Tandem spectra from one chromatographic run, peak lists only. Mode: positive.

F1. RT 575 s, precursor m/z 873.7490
- 262.2520=5
- 574.5240=100
- 577.5228=39
- 591.5034=10
- 600.5371=64
- 617.5159=20
- 856.7850=3

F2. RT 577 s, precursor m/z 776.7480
- 184.0741=5
- 264.2688=24
- 385.2644=4
- 502.5025=24
- 520.5110=9
- 522.5275=2
- 577.5257=5
- 591.5571=8
- 591.5886=3
- 635.5547=2
- 716.4561=5
- 741.7507=2
- 758.7401=100
- 759.3712=2
- 759.7376=5
- 776.7505=61

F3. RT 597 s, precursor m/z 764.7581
- 102.1288=8
- 577.5291=2
- 579.5325=100
- 580.5300=4
- 623.4991=7
- 697.6785=2
- 729.7225=2
- 747.7300=4
- 747.7684=3
- 764.7653=52

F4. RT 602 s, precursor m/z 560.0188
- 123.1146=5
- 170.1355=3
- 231.9762=1
- 292.0075=2
- 417.8105=8
- 523.4934=5
- 525.3600=1
- 525.8810=7
- 560.0186=100

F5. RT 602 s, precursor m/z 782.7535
- 495.4441=2
- 508.4846=3
- 509.4875=50
- 523.4720=49
- 524.4713=3
- 536.5153=1
- 537.5197=55
- 553.5087=2
- 565.5522=1
- 782.7544=100

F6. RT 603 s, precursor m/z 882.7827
- 285.2397=2
- 311.2547=3
- 313.2707=8
- 339.2881=5
- 369.2992=2
- 387.3096=7
- 413.3336=2
- 509.4948=14
- 523.4731=5
- 535.5101=22
- 537.5129=23
- 549.4874=44
- 551.5035=12
- 561.4864=2
- 563.5272=2
- 577.5231=18
- 583.5281=32
- 591.5682=12
- 597.4902=3
- 597.5130=2
- 609.5458=66
- 611.5579=22
- 623.5237=39
- 625.5356=10
- 637.5759=20
- 651.5532=13
- 800.6807=73
- 847.7750=100
- 865.7854=32
- 879.9373=2

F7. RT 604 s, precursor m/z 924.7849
- 227.1249=1
- 313.2757=1
- 423.3439=1
- 437.3588=1
- 439.3794=2
- 464.3946=1
- 465.3920=1
- 467.3745=9
- 483.3718=3
- 491.3722=1
- 493.3880=5
- 509.3647=1
- 509.3887=2
- 563.5455=1
- 575.4994=1
- 576.5073=1
- 577.5158=14
- 578.5224=1
- 579.5171=2
- 593.5087=1
- 605.5070=1
- 625.5185=1
- 633.5816=1
- 653.5420=1
- 653.5665=1
- 722.6201=1
- 737.6569=4
- 747.6122=1
- 748.6474=1
- 765.6453=1
- 766.6449=1
- 766.6763=1
- 889.8076=1
- 907.7650=1
- 924.7886=100

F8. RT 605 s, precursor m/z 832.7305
- 311.2606=3
- 523.4744=4
- 532.4913=3
- 533.4966=100
- 535.4751=18
- 537.4793=4
- 547.4787=17
- 549.4958=4
- 549.5474=3
- 550.5354=4
- 550.5583=3
- 551.5076=12
- 559.4716=20
- 561.4869=44
- 563.5079=9
- 573.4833=12
- 575.4973=17
- 576.4987=3
- 577.5173=7
- 577.5368=5
- 589.5314=3
- 594.5829=3
- 603.5357=53
- 604.5352=4
- 797.7134=4
- 814.8048=12
- 815.7028=6
- 815.8707=3
- 825.6985=8
- 830.1395=3

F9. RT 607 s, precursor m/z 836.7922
- 59.0629=2
- 329.3277=1
- 537.5028=5
- 538.5233=1
- 539.5242=7
- 547.4705=18
- 548.4736=2
- 549.4869=15
- 550.4912=1
- 563.5256=10
- 564.5357=2
- 565.5415=39
- 567.5579=2
- 577.5085=1
- 591.5519=8
- 593.5701=4
- 651.5384=2
- 819.7599=1
- 836.7863=100

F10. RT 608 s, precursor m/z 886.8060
- 201.1627=1
- 267.2097=1
- 285.2198=2
- 313.2694=2
- 329.3259=2
- 539.5208=1
- 565.5394=4
- 566.5523=1
- 567.5555=26
- 580.8312=1
- 581.8342=21
- 582.8365=27
- 583.8405=2
- 597.4844=7
- 598.4940=1
- 613.5374=8
- 613.8896=10
- 614.8925=14
- 615.5490=1
- 641.5760=1
- 851.8036=1
- 868.8372=2
- 869.7809=7
- 884.4701=1
- 886.8059=100

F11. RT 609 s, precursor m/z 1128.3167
- 207.0336=1
- 221.0840=3
- 281.0519=3
- 295.1030=1
- 341.0160=2
- 355.0687=10
- 369.1238=1
- 415.0340=1
- 429.0884=11
- 489.0577=1
- 503.1060=4
- 577.1185=1
- 1111.2380=1
- 1111.2816=2
- 1111.3179=1
- 1128.3171=100

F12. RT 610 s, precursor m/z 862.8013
- 59.0626=9
- 179.1432=3
- 277.2171=15
- 313.2749=2
- 333.2480=2
- 551.5015=61
- 563.5284=20
- 564.5464=2
- 565.5409=31
- 573.4870=29
- 574.4940=2
- 575.5002=24
- 576.5023=2
- 589.4826=100
- 591.5568=44
- 593.5717=10
- 617.5770=4
- 724.6972=5
- 827.7192=13
- 827.7549=7
- 845.7269=65
- 860.0373=2

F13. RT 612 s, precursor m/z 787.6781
- 184.0729=5
- 185.0764=1
- 509.4648=2
- 523.4751=1
- 531.4361=1
- 537.4898=1
- 545.4515=1
- 603.5426=1
- 714.7387=1
- 769.8037=1
- 785.0819=1
- 787.6776=100

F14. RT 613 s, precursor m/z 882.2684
- 88.1155=1
- 313.2779=1
- 537.4840=4
- 549.4701=1
- 551.5054=4
- 552.5072=3
- 553.4979=2
- 553.5253=2
- 554.4972=1
- 576.7946=1
- 577.5190=2
- 577.8151=16
- 578.5189=1
- 578.8181=17
- 579.8255=15
- 580.8311=10
- 581.8252=2
- 581.8486=2
- 605.5472=3
- 608.5439=1
- 609.5030=2
- 609.5446=5
- 609.8674=8
- 610.8754=10
- 611.5368=1
- 611.8726=5
- 611.9000=1
- 612.8930=3
- 613.8729=1
- 613.8982=1
- 625.5347=2
- 625.5653=1
- 822.4360=1
- 847.7759=1
- 865.7740=2
- 882.2691=100

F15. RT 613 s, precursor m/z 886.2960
- 313.2722=4
- 314.2773=3
- 315.2761=2
- 388.3167=2
- 537.5217=8
- 538.5224=10
- 539.5209=7
- 551.5020=7
- 552.5019=20
- 553.5113=9
- 563.5104=3
- 564.5047=6
- 565.5164=4
- 567.5536=2
- 580.8313=4
- 581.8347=54
- 582.8379=5
- 587.5025=2
- 611.5022=2
- 611.5610=6
- 612.5642=23
- 612.8853=2
- 613.5611=25
- 613.8935=26
- 614.8974=3
- 624.5039=2
- 625.5273=4
- 626.5382=14
- 627.5391=14
- 630.5168=2
- 801.7004=2
- 850.7951=7
- 851.7952=23
- 868.8253=2
- 869.7819=18
- 886.2978=100

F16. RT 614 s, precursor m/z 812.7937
- 523.4719=92
- 524.4764=13
- 537.5191=3
- 538.5229=10
- 539.5256=96
- 553.5123=6
- 566.5524=5
- 567.5566=100
- 812.7924=92

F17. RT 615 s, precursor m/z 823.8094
- 523.4720=42
- 524.4759=73
- 549.4872=55
- 550.4908=100
- 551.5020=12
- 552.5075=24
- 577.5175=37
- 578.5225=85
- 806.7322=4

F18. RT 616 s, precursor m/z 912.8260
- 293.2266=2
- 311.2376=4
- 313.2722=2
- 329.3289=1
- 538.5259=1
- 539.5310=1
- 564.5389=1
- 565.5458=1
- 566.5483=3
- 567.5569=50
- 577.5181=1
- 578.5218=4
- 579.5268=4
- 612.5627=3
- 613.5638=4
- 623.5022=14
- 624.5021=2
- 638.5750=5
- 639.5627=19
- 652.5572=3
- 653.5613=4
- 877.8124=11
- 895.8055=10
- 912.8249=100

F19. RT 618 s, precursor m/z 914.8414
- 201.1629=1
- 215.1792=1
- 287.2370=1
- 295.2418=2
- 313.2551=8
- 329.3263=2
- 369.2784=1
- 566.5514=2
- 567.5568=33
- 593.5717=7
- 615.5530=2
- 625.5190=29
- 626.5225=5
- 640.5690=1
- 641.5724=31
- 879.8056=1
- 897.8137=22
- 911.9109=1
- 914.8367=100

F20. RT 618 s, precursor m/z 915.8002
- 295.2406=4
- 296.2452=5
- 313.2558=12
- 314.2578=12
- 329.3274=7
- 567.5580=63
- 568.5609=55
- 593.5706=13
- 594.5757=12
- 615.5568=3
- 616.5602=3
- 625.5220=4
- 626.5222=100
- 627.5322=6
- 641.5717=40
- 642.5768=63
- 880.8124=4
- 898.8189=78
- 912.9146=4

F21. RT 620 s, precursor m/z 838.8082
- 313.2710=2
- 329.3263=2
- 538.5202=4
- 539.5258=41
- 549.4877=84
- 550.4916=10
- 551.5037=13
- 564.5372=6
- 565.5407=78
- 566.5510=8
- 567.5566=88
- 579.5251=4
- 593.5730=39
- 821.7772=4
- 838.8056=100

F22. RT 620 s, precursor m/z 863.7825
- 59.0634=14
- 563.5352=38
- 564.5378=100
- 565.5444=4
- 566.5536=23
- 575.5032=68
- 576.5096=5
- 577.5187=16
- 590.5545=36
- 591.5585=4
- 592.5701=64
- 593.5750=3
- 603.5344=2
- 604.5388=36
- 846.7960=6
- 861.0581=2

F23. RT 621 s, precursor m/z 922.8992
- 102.1299=2
- 293.2260=3
- 311.2400=7
- 313.2718=3
- 339.2905=3
- 577.5184=100
- 578.5247=7
- 623.5034=28
- 634.8655=2
- 649.5200=28
- 650.5207=2
- 905.7596=15

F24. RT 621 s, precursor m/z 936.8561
- 265.2496=7
- 293.2277=3
- 313.2733=6
- 339.2830=9
- 387.3105=3
- 395.3048=4
- 413.3186=5
- 551.4946=14
- 563.5388=34
- 575.5117=4
- 577.5224=33
- 578.5176=4
- 589.5610=10
- 591.5311=58
- 603.5336=37
- 623.4921=4
- 625.5209=12
- 637.5747=83
- 649.5125=15
- 651.5416=24
- 663.5250=3
- 663.5897=29
- 665.6023=4
- 677.5714=24
- 854.7249=100
- 855.7400=4
- 879.7196=3
- 901.8210=70
- 919.7337=3
- 919.7647=5
- 919.8020=16
- 919.8342=4
- 919.8552=9
- 924.8096=3

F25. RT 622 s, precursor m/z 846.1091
- 88.1135=11
- 337.2621=11
- 478.2909=41
- 547.4674=65
- 547.5061=16
- 549.4949=52
- 551.4971=54
- 551.5393=16
- 563.5635=16
- 573.4712=86
- 573.5234=11
- 575.5056=100
- 577.5090=39
- 577.5383=28
- 579.5210=45
- 661.6251=54
- 785.7177=26
- 788.6203=26
- 828.8355=33

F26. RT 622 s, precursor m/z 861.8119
- 265.2564=3
- 275.2441=2
- 313.2719=3
- 314.2784=3
- 537.4787=2
- 551.5013=20
- 552.5057=39
- 561.5207=3
- 562.4869=2
- 562.5308=100
- 563.5345=21
- 563.5637=3
- 564.5411=6
- 575.4993=16
- 576.5050=4
- 577.5109=2
- 577.5323=2
- 587.5049=11
- 588.5160=28
- 589.5247=2
- 590.5625=9
- 591.5445=2
- 603.5323=50
- 604.5405=4
- 605.5341=2
- 760.6053=3
- 843.7902=2
- 843.8340=6
- 843.8683=5
- 844.7465=6
- 844.8002=4
- 853.7212=9

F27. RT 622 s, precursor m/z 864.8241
- 263.2393=1
- 329.3284=2
- 564.5386=3
- 565.5419=45
- 566.5527=2
- 567.5580=34
- 575.5044=56
- 576.5070=7
- 577.5196=11
- 590.5547=1
- 591.5582=37
- 592.5673=3
- 593.5739=49
- 847.7968=4
- 862.0571=1
- 864.8224=100

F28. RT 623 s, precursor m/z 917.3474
- 610.9268=3
- 611.8804=26
- 612.8851=100
- 613.8912=76
- 614.8981=22
- 914.4130=3
- 917.3459=87

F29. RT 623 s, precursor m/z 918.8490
- 88.1134=5
- 612.8883=17
- 613.8907=100
- 614.8945=77
- 615.9036=17
- 916.4240=2
- 918.8487=13

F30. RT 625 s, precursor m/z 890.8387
- 59.0625=1
- 263.2380=1
- 289.2516=1
- 329.3288=1
- 339.2900=1
- 567.5576=10
- 590.5471=2
- 591.5582=29
- 592.5690=1
- 593.5733=26
- 601.5202=29
- 602.5197=4
- 603.5302=4
- 604.5450=1
- 617.5739=10
- 752.7329=1
- 855.7949=2
- 873.8119=8
- 887.9865=1
- 890.8364=100

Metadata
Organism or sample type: Mus musculus
This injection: material: macrophages; treatment: palmitate + oleate; method: QTOF positive mode; genotype: RAGE knockout
Study: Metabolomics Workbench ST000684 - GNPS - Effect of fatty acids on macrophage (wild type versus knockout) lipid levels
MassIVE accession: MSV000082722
